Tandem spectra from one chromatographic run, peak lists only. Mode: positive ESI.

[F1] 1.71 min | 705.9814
MAJOR [above 33% of base peak]: 602.0264 / 644.0135 / 705.9781. MODERATE [8-33%]: 376.9952 / 582.0151 / 603.0305 / 622.0254 / 645.0131. MINOR [below 8%]: 191.0553 / 205.0385 / 305.0221 / 310.1762 / 368.0105 / 371.0182 / 390.0450 / 459.1164 / 573.9539 / 620.9617.

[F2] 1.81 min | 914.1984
MAJOR [above 33% of base peak]: 293.1739. MODERATE [8-33%]: 136.0784 / 291.1612 / 293.0980 / 294.1748 / 295.1530 / 622.0274 / 644.0093. MINOR [below 8%]: 140.9806 / 201.0829 / 205.1450 / 293.0400 / 326.0555 / 333.0849 / 590.9601 / 643.9539 / 680.8918 / 840.0978.

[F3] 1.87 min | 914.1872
MAJOR [above 33% of base peak]: 293.1719. MODERATE [8-33%]: 293.0979 / 294.1775 / 644.0197. MINOR [below 8%]: 107.9731 / 136.0788 / 203.0601 / 207.0206 / 250.1390 / 294.1007 / 295.0813 / 295.1653 / 326.0534 / 467.0819 / 538.5367 / 604.9370 / 646.0444 / 732.0403.

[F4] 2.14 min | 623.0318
MAJOR [above 33% of base peak]: 477.9878 / 540.0056 / 558.0164 / 623.0320. MODERATE [8-33%]: 331.9539 / 393.9698 / 413.9763 / 415.9716 / 455.9870 / 475.9927 / 541.0087. MINOR [below 8%]: 289.9437 / 291.9402 / 351.9593 / 353.9550 / 395.9675 / 457.9810 / 478.9855.

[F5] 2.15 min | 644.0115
MAJOR [above 33% of base peak]: 602.0230 / 644.0039. MODERATE [8-33%]: 97.9982 / 209.9516. MINOR [below 8%]: 194.1197 / 332.9275 / 411.1850 / 433.9945 / 436.0779 / 437.1647 / 475.2570 / 514.1228 / 521.9615 / 530.1998 / 538.0402 / 582.0228 / 599.9498 / 637.9053.

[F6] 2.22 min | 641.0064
MAJOR [above 33% of base peak]: 602.0247. MODERATE [8-33%]: 582.0151 / 603.0334. MINOR [below 8%]: 155.0166 / 182.0888 / 224.9955 / 257.1525 / 274.0139 / 305.1005 / 352.1550 / 393.2407 / 467.0823 / 479.9881 / 511.1227 / 557.2134 / 561.9977 / 601.9518 / 622.0526.

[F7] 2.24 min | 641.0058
MAJOR [above 33% of base peak]: 602.0225. MODERATE [8-33%]: 540.0127 / 603.0281 / 641.0037. MINOR [below 8%]: 130.0445 / 147.0813 / 155.0823 / 213.1217 / 232.9173 / 245.0909 / 248.9788 / 268.0817 / 326.0550 / 355.1133 / 496.0160 / 542.0060 / 582.0419 / 604.0154.

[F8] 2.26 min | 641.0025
MAJOR [above 33% of base peak]: 602.0227. MODERATE [8-33%]: 518.0133 / 582.0080. MINOR [below 8%]: 136.0748 / 157.0111 / 185.1054 / 213.0720 / 262.0613 / 282.0371 / 286.0624 / 351.2415 / 440.9920 / 492.1033 / 540.0153 / 568.6629 / 597.9600 / 603.0339 / 619.9296.

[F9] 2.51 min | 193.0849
MAJOR [above 33% of base peak]: 107.0794 / 116.9724 / 128.0542 / 134.0674 / 135.0563 / 146.0657 / 149.0867 / 150.0946. MODERATE [8-33%]: 105.0717 / 106.0727 / 110.0658 / 122.1018 / 132.0476 / 145.9720 / 146.0436 / 157.1056 / 164.0671 / 181.0738.

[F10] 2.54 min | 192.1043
MAJOR [above 33% of base peak]: 192.1032. MODERATE [8-33%]: 128.0513 / 134.0596 / 135.0465 / 150.0981 / 151.0989. MINOR [below 8%]: 105.0715 / 116.9726 / 119.0893 / 121.0282 / 132.9649 / 146.0656 / 149.0871 / 151.0650 / 156.0962 / 159.0327 / 174.0931 / 176.0747.

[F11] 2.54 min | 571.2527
MAJOR [above 33% of base peak]: 293.1713 / 301.0722. MODERATE [8-33%]: 302.0742 / 303.0713. MINOR [below 8%]: 174.1134 / 199.1420 / 209.0819 / 211.1359 / 213.1237 / 257.0561 / 291.1596 / 294.1675 / 295.1519 / 295.1925 / 297.1257 / 297.1680 / 304.0702 / 327.1306.

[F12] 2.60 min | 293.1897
MAJOR [above 33% of base peak]: 202.1084. MODERATE [8-33%]: 102.0958 / 123.1211 / 145.0528. MINOR [below 8%]: 105.0419 / 120.0848 / 128.1073 / 136.0789 / 184.1013 / 193.1406 / 203.1137 / 213.1233 / 228.1232 / 291.1521.

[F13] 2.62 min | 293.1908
MAJOR [above 33% of base peak]: 102.0971 / 202.1085. MODERATE [8-33%]: 123.1205 / 145.0509 / 203.1123. MINOR [below 8%]: 101.0281 / 103.1025 / 124.1258 / 128.1051 / 146.0589 / 162.0697 / 184.1698 / 191.1055 / 193.1424 / 204.0973 / 211.1484 / 228.1245 / 284.1847.

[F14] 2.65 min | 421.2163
MAJOR [above 33% of base peak]: 133.0552 / 144.1051 / 262.1292 / 276.1455. MODERATE [8-33%]: 98.1008 / 145.1059 / 149.0796 / 203.1053 / 220.0942 / 224.0581 / 237.1217 / 247.0999 / 258.1321 / 260.1105 / 263.1366 / 293.1162. MINOR [below 8%]: 277.1346 / 405.1724.

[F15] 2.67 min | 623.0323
MAJOR [above 33% of base peak]: 477.9889 / 540.0056 / 623.0319. MODERATE [8-33%]: 331.9535 / 351.9600 / 393.9700 / 413.9757 / 415.9707 / 455.9864 / 475.9928 / 541.0100 / 558.0169. MINOR [below 8%]: 289.9424 / 353.9551 / 373.9632 / 395.9638 / 457.9815 / 478.9864.

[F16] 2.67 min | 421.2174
MAJOR [above 33% of base peak]: 133.0535 / 144.1048 / 262.1303 / 276.1427. MODERATE [8-33%]: 134.0562 / 166.0495 / 216.1255 / 220.0973 / 224.0543 / 244.1178 / 258.1392 / 277.1500. MINOR [below 8%]: 187.1060 / 259.1379 / 263.1267 / 264.1299 / 389.1870 / 421.2162.

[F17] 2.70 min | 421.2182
MAJOR [above 33% of base peak]: 133.0534 / 144.1045 / 262.1287. MODERATE [8-33%]: 220.0980 / 243.1752 / 244.1256 / 258.1407 / 263.1323 / 276.1443. MINOR [below 8%]: 119.0412 / 145.1051 / 149.0736 / 153.1013 / 191.1081 / 209.1079 / 289.1221 / 363.1571 / 419.1621.

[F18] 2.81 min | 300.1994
MAJOR [above 33% of base peak]: 144.1059 / 202.1073 / 216.1241 / 245.1472. MODERATE [8-33%]: 99.0505 / 115.0453 / 116.1115 / 121.1052 / 123.1209 / 143.0980 / 145.0519 / 159.0693 / 162.0804 / 176.0925 / 199.1087 / 203.1094 / 217.1315 / 242.1368.

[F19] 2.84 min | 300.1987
MAJOR [above 33% of base peak]: 143.1209 / 145.0526 / 202.1085 / 216.1244 / 245.1481. MODERATE [8-33%]: 102.0973 / 123.1213 / 143.0953 / 159.0674 / 162.0776 / 176.0937 / 184.1409 / 203.1104 / 217.1279 / 227.1465 / 231.0600 / 249.0606 / 271.1657.

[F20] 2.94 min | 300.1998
MAJOR [above 33% of base peak]: 102.0960 / 123.1220 / 202.1089 / 216.1237. MODERATE [8-33%]: 143.1215 / 145.0543 / 159.0685 / 203.1102. MINOR [below 8%]: 99.0518 / 115.0460 / 187.1489 / 189.1193 / 217.1274 / 228.1237 / 239.0884 / 242.1419 / 247.1322 / 300.1979.

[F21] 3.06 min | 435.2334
MAJOR [above 33% of base peak]: 132.0694 / 234.1128 / 276.1460. MODERATE [8-33%]: 120.0863 / 133.0527 / 136.0826 / 178.0514 / 180.0987 / 227.1387 / 235.1178 / 245.1530 / 258.1331 / 262.1035. MINOR [below 8%]: 96.0507 / 115.0434 / 159.0816 / 166.0556 / 205.0458.

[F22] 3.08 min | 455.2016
MAJOR [above 33% of base peak]: 132.0849 / 178.0877 / 296.1122. MODERATE [8-33%]: 179.0892 / 200.1417 / 278.1024 / 297.1163. MINOR [below 8%]: 105.0774 / 120.0869 / 133.0887 / 147.0342 / 183.1161 / 201.1342 / 228.1353 / 229.1554 / 250.1049 / 279.1023 / 291.1720.

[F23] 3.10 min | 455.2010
MAJOR [above 33% of base peak]: 132.0839 / 178.0881 / 296.1140. MODERATE [8-33%]: 179.0911 / 200.1380 / 278.1042 / 297.1164. MINOR [below 8%]: 98.1032 / 120.0858 / 130.0690 / 133.0894 / 144.1061 / 183.1122 / 245.1603 / 250.1080 / 291.1711 / 344.1304 / 455.2052.

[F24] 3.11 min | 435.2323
MAJOR [above 33% of base peak]: 133.0526 / 276.1442. MODERATE [8-33%]: 144.1054 / 258.1344 / 277.1454. MINOR [below 8%]: 98.1018 / 132.0656 / 145.1140 / 155.1185 / 161.0472 / 199.0928 / 201.1224 / 206.1096 / 234.1145 / 240.1246 / 241.0681 / 257.1823 / 278.1559.

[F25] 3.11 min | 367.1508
MAJOR [above 33% of base peak]: 208.0622. MODERATE [8-33%]: 120.0840 / 162.0952 / 178.0529 / 190.0511 / 207.1136 / 209.0621 / 218.0461 / 234.1129. MINOR [below 8%]: 102.0965 / 157.0771 / 174.0706 / 177.0959 / 216.1160 / 223.1488 / 248.1121 / 365.1461 / 365.1903.

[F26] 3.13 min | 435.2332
MAJOR [above 33% of base peak]: 133.0530 / 276.1443. MODERATE [8-33%]: 144.1052 / 161.0477 / 258.1358 / 277.1455. MINOR [below 8%]: 98.0965 / 115.0438 / 134.0569 / 147.0513 / 201.1251 / 202.1143 / 203.1043 / 227.1435 / 241.0673 / 288.1260 / 304.1933 / 435.2339.

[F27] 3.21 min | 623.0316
MAJOR [above 33% of base peak]: 477.9896 / 540.0062 / 558.0174 / 623.0327. MODERATE [8-33%]: 331.9543 / 351.9601 / 393.9701 / 413.9764 / 415.9725 / 455.9872 / 475.9934 / 541.0087. MINOR [below 8%]: 289.9446 / 353.9554 / 373.9648 / 395.9682 / 457.9846 / 478.9900.

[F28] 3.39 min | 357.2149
MAJOR [above 33% of base peak]: 145.0548 / 159.0689 / 202.1115 / 216.1242. MODERATE [8-33%]: 107.0573 / 123.1203 / 165.0840 / 166.0516 / 187.1464 / 202.0720 / 217.1225 / 225.1160 / 227.1390 / 245.1512 / 255.1323 / 259.1349 / 313.1449 / 324.2094.

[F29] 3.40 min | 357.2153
MAJOR [above 33% of base peak]: 159.0686 / 202.1091 / 216.1236. MODERATE [8-33%]: 99.0483 / 143.0977 / 145.0532 / 175.1106 / 176.0904 / 197.1353 / 199.1828 / 217.1308 / 227.1410 / 242.1357 / 245.1880 / 324.2183 / 355.2046. MINOR [below 8%]: 109.1063 / 140.1484.

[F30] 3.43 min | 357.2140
MAJOR [above 33% of base peak]: 202.1105 / 216.1247. MODERATE [8-33%]: 95.0934 / 123.1210 / 145.0496 / 159.0676 / 180.0765 / 203.1122 / 217.1247 / 227.1316 / 247.1684 / 257.1596 / 263.1351 / 285.1340 / 301.2120 / 324.2256 / 341.2389 / 355.2029.

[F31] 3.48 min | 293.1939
MAJOR [above 33% of base peak]: 230.1072 / 248.1176 / 257.1186. MODERATE [8-33%]: 212.1016 / 249.1237. MINOR [below 8%]: 95.0931 / 147.1209 / 156.1394 / 194.0833 / 202.1187 / 207.0856 / 223.0585 / 231.1093 / 232.1091 / 252.1116 / 258.1245 / 275.1334 / 283.1689.

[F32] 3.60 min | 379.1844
MAJOR [above 33% of base peak]: 220.0986. MODERATE [8-33%]: 166.0537 / 178.0517 / 221.0997 / 234.1133. MINOR [below 8%]: 161.1344 / 164.0373 / 177.0947 / 179.0519 / 222.0759 / 232.0604 / 235.1152.

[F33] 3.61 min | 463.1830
MAJOR [above 33% of base peak]: 301.0723 / 463.1823. MODERATE [8-33%]: 448.1511. MINOR [below 8%]: 100.0899 / 113.0492 / 128.0692 / 129.0598 / 159.0694 / 163.0812 / 173.0996 / 200.0484 / 208.0721 / 237.1310 / 252.1044 / 268.0955 / 315.1650 / 381.1932 / 407.1388.

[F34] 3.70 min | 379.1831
MAJOR [above 33% of base peak]: 178.0521 / 234.1125. MODERATE [8-33%]: 192.0663 / 235.1184. MINOR [below 8%]: 165.0225 / 166.0535 / 179.0575 / 193.0726 / 218.0838 / 220.0979 / 222.0412 / 232.0915 / 278.0986 / 377.1886.

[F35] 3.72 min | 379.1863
MAJOR [above 33% of base peak]: 178.0520 / 234.1131. MODERATE [8-33%]: 166.0544 / 192.0678 / 232.0965 / 235.1172. MINOR [below 8%]: 147.0503 / 155.0908 / 164.0358 / 222.0375 / 229.0877 / 233.1081 / 257.1533 / 264.0866 / 269.1555 / 271.1754 / 377.1551 / 377.1943.

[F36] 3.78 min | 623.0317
MAJOR [above 33% of base peak]: 477.9887 / 540.0060 / 623.0324. MODERATE [8-33%]: 331.9530 / 393.9694 / 413.9771 / 415.9719 / 455.9864 / 475.9929 / 541.0088 / 558.0163. MINOR [below 8%]: 287.9480 / 289.9438 / 291.9386 / 351.9604 / 353.9555 / 373.9631 / 457.9835.

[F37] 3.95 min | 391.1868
MAJOR [above 33% of base peak]: 178.0526 / 232.0986 / 234.1145. MODERATE [8-33%]: 166.0522 / 192.0672 / 222.0397 / 235.1167 / 278.1010 / 389.2537. MINOR [below 8%]: 149.0285 / 164.0351 / 165.0228 / 179.0529 / 194.0461 / 195.0504 / 250.1121 / 279.1052 / 389.1956.

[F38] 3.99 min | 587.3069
MAJOR [above 33% of base peak]: 213.1240 / 234.1130 / 262.1079. MODERATE [8-33%]: 214.1266 / 235.1173. MINOR [below 8%]: 116.0733 / 178.0504 / 192.0633 / 213.0931 / 232.0999 / 233.1033 / 236.1189 / 241.1831 / 263.1136 / 558.0178.

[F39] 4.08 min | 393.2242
MAJOR [above 33% of base peak]: 393.2231. MODERATE [8-33%]: 149.0230 / 229.1950 / 257.1929 / 275.2024 / 375.2120 / 391.2138. MINOR [below 8%]: 131.0898 / 149.0967 / 173.1379 / 179.1032 / 191.1054 / 202.1125 / 205.1248 / 255.1808 / 329.2176 / 333.2368 / 377.1517.

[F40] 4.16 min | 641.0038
MAJOR [above 33% of base peak]: 602.0205. MODERATE [8-33%]: 109.0734 / 184.0174 / 215.1380 / 238.1139 / 239.0950 / 297.1818 / 303.0533 / 322.1729 / 335.0957 / 379.0420 / 407.2024 / 518.0015 / 603.0507 / 622.0370 / 638.3484 / 639.3159 / 641.0067.

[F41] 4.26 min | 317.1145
MAJOR [above 33% of base peak]: 171.1197 / 189.0559. MODERATE [8-33%]: 129.0738 / 131.0893 / 143.0896 / 157.0678 / 157.1037 / 175.0763 / 190.0596 / 199.1143 / 201.0558 / 207.0944 / 209.0985 / 215.0699 / 217.1233 / 235.0915 / 253.1030. MINOR [below 8%]: 117.0728.

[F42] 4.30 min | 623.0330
MAJOR [above 33% of base peak]: 477.9891 / 540.0060 / 623.0324. MODERATE [8-33%]: 331.9522 / 393.9699 / 413.9753 / 415.9714 / 455.9871 / 475.9936 / 541.0095 / 558.0165. MINOR [below 8%]: 289.9427 / 351.9593 / 353.9557 / 373.9643 / 395.9645 / 457.9832 / 478.9858.

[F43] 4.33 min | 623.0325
MAJOR [above 33% of base peak]: 477.9891 / 540.0059 / 558.0172 / 623.0325. MODERATE [8-33%]: 331.9532 / 393.9701 / 413.9763 / 415.9719 / 455.9862 / 475.9929 / 541.0096. MINOR [below 8%]: 269.9364 / 287.9485 / 289.9442 / 291.9378 / 351.9607 / 457.9806 / 478.9867.

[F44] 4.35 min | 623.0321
MAJOR [above 33% of base peak]: 477.9896 / 540.0070 / 558.0176 / 623.0333. MODERATE [8-33%]: 331.9522 / 393.9700 / 413.9765 / 415.9727 / 455.9869 / 475.9940 / 541.0104. MINOR [below 8%]: 269.9385 / 287.9489 / 289.9443 / 351.9601 / 353.9547 / 457.9826 / 478.9898.

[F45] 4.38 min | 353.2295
MAJOR [above 33% of base peak]: 353.2310. MODERATE [8-33%]: 109.1075 / 147.1241 / 149.0971 / 157.1031 / 159.1204 / 161.1333 / 163.1121 / 173.1336 / 175.1592 / 198.1479 / 199.1468 / 229.0627 / 261.1052 / 261.1883 / 269.1897 / 335.2051 / 351.2168.

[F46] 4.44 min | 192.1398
MAJOR [above 33% of base peak]: 119.0536. MODERATE [8-33%]: 109.0696 / 120.0573 / 192.1411. MINOR [below 8%]: 105.0748 / 118.0692 / 135.0515.

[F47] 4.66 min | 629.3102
MAJOR [above 33% of base peak]: 187.0768 / 315.1585. MODERATE [8-33%]: 188.0817 / 269.1531 / 316.1632. MINOR [below 8%]: 185.0950 / 189.0825 / 199.0752 / 209.1327 / 213.0884 / 227.1436 / 228.1448 / 270.1584 / 273.1551 / 301.1365 / 313.1718 / 317.1664.

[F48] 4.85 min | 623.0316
MAJOR [above 33% of base peak]: 477.9890 / 540.0059 / 558.0170 / 623.0315. MODERATE [8-33%]: 331.9544 / 351.9602 / 393.9702 / 413.9774 / 415.9728 / 455.9871 / 475.9935 / 541.0079. MINOR [below 8%]: 269.9362 / 289.9433 / 329.9557 / 353.9568 / 395.9686 / 457.9802.

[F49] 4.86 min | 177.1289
MAJOR [above 33% of base peak]: 107.0543. MODERATE [8-33%]: 121.0357 / 121.0680 / 148.0794 / 149.0247. MINOR [below 8%]: 131.0456 / 135.0125 / 135.0498 / 135.0781.

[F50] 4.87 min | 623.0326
MAJOR [above 33% of base peak]: 477.9907 / 540.0067 / 558.0170 / 623.0332. MODERATE [8-33%]: 331.9552 / 351.9600 / 393.9703 / 413.9759 / 415.9714 / 455.9870 / 475.9928 / 541.0081. MINOR [below 8%]: 269.9365 / 289.9436 / 353.9540 / 373.9643 / 457.9833 / 478.9875.

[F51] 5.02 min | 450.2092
MAJOR [above 33% of base peak]: 188.1458 / 390.1863 / 450.2064. MODERATE [8-33%]: 105.0742 / 161.1374 / 189.1489 / 206.1549 / 210.1283 / 270.1488 / 330.1696 / 331.1710 / 391.1953. MINOR [below 8%]: 119.0877 / 132.0835 / 245.1194 / 273.1397 / 331.2192 / 447.2894.

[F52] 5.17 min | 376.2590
MAJOR [above 33% of base peak]: 376.2563. MODERATE [8-33%]: 209.1289 / 292.1999 / 293.1841 / 302.1837. MINOR [below 8%]: 125.0757 / 126.0595 / 208.1446 / 210.1289 / 218.1296 / 219.1138 / 274.1900 / 275.1736 / 276.1773 / 294.1879 / 303.1870 / 343.2229 / 358.2450.

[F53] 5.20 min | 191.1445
MAJOR [above 33% of base peak]: 107.0543. MODERATE [8-33%]: 103.0599 / 121.0690 / 135.0829. MINOR [below 8%]: 108.0571 / 122.0684 / 132.0627 / 133.0664 / 146.0770 / 149.0990 / 161.0984.

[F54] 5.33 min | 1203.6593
MAJOR [above 33% of base peak]: 1203.6659. MINOR [below 8%]: 151.1112 / 179.0513 / 207.0958 / 227.0671 / 239.1117 / 243.1085 / 245.1145 / 343.1413 / 350.1924 / 371.1486 / 405.1464 / 441.2572 / 481.2356 / 583.3428 / 588.2953 / 614.3016 / 625.3771.

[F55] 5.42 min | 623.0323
MAJOR [above 33% of base peak]: 477.9889 / 540.0054 / 558.0161 / 623.0320. MODERATE [8-33%]: 331.9539 / 351.9594 / 393.9700 / 413.9760 / 415.9718 / 455.9873 / 475.9930 / 541.0073. MINOR [below 8%]: 289.9438 / 290.9276 / 333.9494 / 353.9546 / 457.9808 / 562.2622.

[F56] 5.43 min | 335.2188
MAJOR [above 33% of base peak]: 335.2182. MODERATE [8-33%]: 147.1214 / 163.1105. MINOR [below 8%]: 105.0737 / 122.0489 / 123.1222 / 127.0363 / 128.1173 / 145.1061 / 149.0615 / 181.1279 / 196.1060 / 197.0841 / 202.0995 / 207.1455 / 221.0603 / 233.1522 / 272.1342.

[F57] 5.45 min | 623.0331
MAJOR [above 33% of base peak]: 477.9883 / 540.0046 / 623.0317. MODERATE [8-33%]: 331.9524 / 393.9706 / 413.9763 / 415.9701 / 455.9865 / 475.9941 / 541.0078 / 558.0148. MINOR [below 8%]: 287.9505 / 289.9445 / 290.9267 / 351.9604 / 373.9656 / 457.9827 / 559.0202.

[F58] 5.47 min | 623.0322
MAJOR [above 33% of base peak]: 477.9884 / 540.0056 / 623.0330. MODERATE [8-33%]: 331.9539 / 393.9702 / 413.9759 / 415.9719 / 455.9874 / 475.9928 / 541.0078 / 558.0170. MINOR [below 8%]: 289.9447 / 290.9268 / 333.9482 / 351.9588 / 353.9557 / 457.9831 / 478.9855.

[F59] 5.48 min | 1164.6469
MAJOR [above 33% of base peak]: 1164.6420. MODERATE [8-33%]: 207.1150 / 211.1492 / 217.1326 / 240.0960 / 242.1501 / 257.1236 / 257.1469 / 299.1723 / 337.2650 / 403.2122 / 460.2305 / 482.2846 / 487.2355 / 513.2507 / 538.2857 / 553.3372 / 600.3154.

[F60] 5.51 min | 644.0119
MAJOR [above 33% of base peak]: 318.2986 / 335.2209. MODERATE [8-33%]: 282.2771 / 300.2891 / 319.3085 / 331.1888 / 336.2224. MINOR [below 8%]: 117.0752 / 121.1074 / 131.0908 / 161.0951 / 173.1228 / 283.2822 / 301.2946 / 332.1848 / 333.2047 / 334.2057 / 644.0110.

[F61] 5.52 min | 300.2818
MAJOR [above 33% of base peak]: 105.0762 / 106.0919 / 140.1468 / 161.1372 / 162.1397 / 163.1154 / 179.1082 / 191.1075 / 255.2093 / 273.2240 / 280.2648 / 282.2762 / 283.2064 / 284.2907 / 298.3079. MODERATE [8-33%]: 133.1046 / 148.1247 / 284.2063.

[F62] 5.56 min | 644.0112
MAJOR [above 33% of base peak]: 149.0622 / 331.1873. MODERATE [8-33%]: 332.1918 / 337.1029. MINOR [below 8%]: 105.0398 / 106.0449 / 148.1068 / 191.1678 / 268.1470 / 298.2270 / 303.1873 / 315.1240 / 329.1423 / 332.1517 / 333.2026 / 338.1001 / 338.2798 / 345.1953.

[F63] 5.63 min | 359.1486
MAJOR [above 33% of base peak]: 105.0389 / 149.0625. MODERATE [8-33%]: 145.0511 / 217.0944 / 218.1062. MINOR [below 8%]: 107.0622 / 135.1204 / 150.0634 / 153.0410 / 163.1096 / 177.1716 / 189.0840 / 241.1243 / 245.0923 / 246.1025 / 259.1021 / 278.1312 / 342.3071.

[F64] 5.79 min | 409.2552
MAJOR [above 33% of base peak]: 281.1359. MODERATE [8-33%]: 156.0423 / 169.0499 / 183.0671 / 225.1127 / 280.1643 / 282.1411 / 321.1643. MINOR [below 8%]: 126.1313 / 173.1279 / 197.0782 / 201.1209 / 254.1604 / 269.1388 / 283.1382 / 291.1708 / 323.1762 / 409.2562.

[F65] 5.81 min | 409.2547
MAJOR [above 33% of base peak]: 281.1341 / 321.1662. MODERATE [8-33%]: 169.0456 / 183.0627 / 282.1372. MINOR [below 8%]: 150.1262 / 156.0419 / 175.1207 / 225.0501 / 239.1297 / 240.1348 / 246.0509 / 269.1382 / 279.1535 / 293.1713 / 321.1208 / 322.1661 / 368.2753.

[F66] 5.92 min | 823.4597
MAJOR [above 33% of base peak]: 257.1141 / 370.1979 / 455.2523. MODERATE [8-33%]: 256.1307 / 258.1235 / 270.1493 / 284.1610 / 342.2045 / 343.2016 / 355.2016 / 369.2138 / 371.2053 / 456.2527. MINOR [below 8%]: 128.0704 / 215.1390 / 282.1715 / 356.2076 / 454.2600.

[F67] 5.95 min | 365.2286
MAJOR [above 33% of base peak]: 195.1015. MODERATE [8-33%]: 125.0990 / 135.0832 / 135.1198 / 149.1309 / 184.0734 / 207.1010 / 215.1509 / 221.1108. MINOR [below 8%]: 105.0755 / 151.1512 / 155.1303 / 163.1489 / 181.0929 / 195.0696 / 205.1322 / 253.1048 / 335.1955.

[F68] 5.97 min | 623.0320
MAJOR [above 33% of base peak]: 477.9889 / 540.0059 / 558.0189 / 623.0334. MODERATE [8-33%]: 331.9526 / 393.9691 / 413.9763 / 415.9735 / 455.9878 / 475.9947 / 541.0100. MINOR [below 8%]: 211.1445 / 287.9471 / 289.9425 / 324.2297 / 333.9478 / 351.9573 / 457.9834.

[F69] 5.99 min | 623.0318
MAJOR [above 33% of base peak]: 477.9884 / 540.0052 / 623.0323. MODERATE [8-33%]: 289.9431 / 331.9542 / 393.9693 / 413.9761 / 415.9708 / 455.9863 / 475.9937 / 541.0085 / 558.0156. MINOR [below 8%]: 287.9480 / 333.9478 / 351.9599 / 353.9520 / 457.9819 / 478.9879.

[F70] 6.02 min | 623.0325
MAJOR [above 33% of base peak]: 540.0064 / 623.0327. MODERATE [8-33%]: 324.2275 / 331.9531 / 393.9706 / 413.9761 / 415.9726 / 455.9877 / 475.9919 / 477.9896 / 541.0089 / 558.0140. MINOR [below 8%]: 211.1458 / 289.9438 / 351.9579 / 353.9548 / 395.9675 / 457.9818.

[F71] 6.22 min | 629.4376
MAJOR [above 33% of base peak]: 317.2075. MODERATE [8-33%]: 207.1011 / 247.1302 / 315.1551 / 318.2113 / 335.2187. MINOR [below 8%]: 206.1282 / 248.1331 / 256.1284 / 351.1809 / 365.1376 / 369.1960.

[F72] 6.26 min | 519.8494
MAJOR [above 33% of base peak]: 212.1654 / 269.1857 / 368.2529. MODERATE [8-33%]: 118.1265 / 129.1052 / 184.1716 / 214.1204 / 257.1254 / 270.1891 / 271.1414 / 271.1773 / 299.1713 / 328.1975 / 340.2583 / 356.1926 / 384.2244 / 441.2802 / 453.3065.

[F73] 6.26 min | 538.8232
MAJOR [above 33% of base peak]: 538.8228. MODERATE [8-33%]: 529.8187 / 530.3192. MINOR [below 8%]: 289.1590 / 313.1819 / 338.6885 / 352.1896 / 381.2148 / 381.7224 / 401.7267 / 429.2326 / 438.2350 / 466.2711 / 520.8120 / 521.3141 / 530.8209 / 531.3170 / 536.6135.

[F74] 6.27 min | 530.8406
MAJOR [above 33% of base peak]: 184.1703 / 212.1666 / 269.1856. MODERATE [8-33%]: 118.1279 / 129.1074 / 213.1693 / 231.2098 / 270.1858 / 317.2089 / 340.2573 / 368.2515 / 369.2593 / 453.3082. MINOR [below 8%]: 200.1067 / 242.1471 / 257.1253 / 341.2542 / 395.2593.

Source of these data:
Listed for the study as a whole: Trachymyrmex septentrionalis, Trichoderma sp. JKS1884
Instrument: maXis
Sample: extract: dichloromethane:methanol 2:1; material: fungus garden; time: day 4; treatment: Trichoderma sp. JKS1884
Study: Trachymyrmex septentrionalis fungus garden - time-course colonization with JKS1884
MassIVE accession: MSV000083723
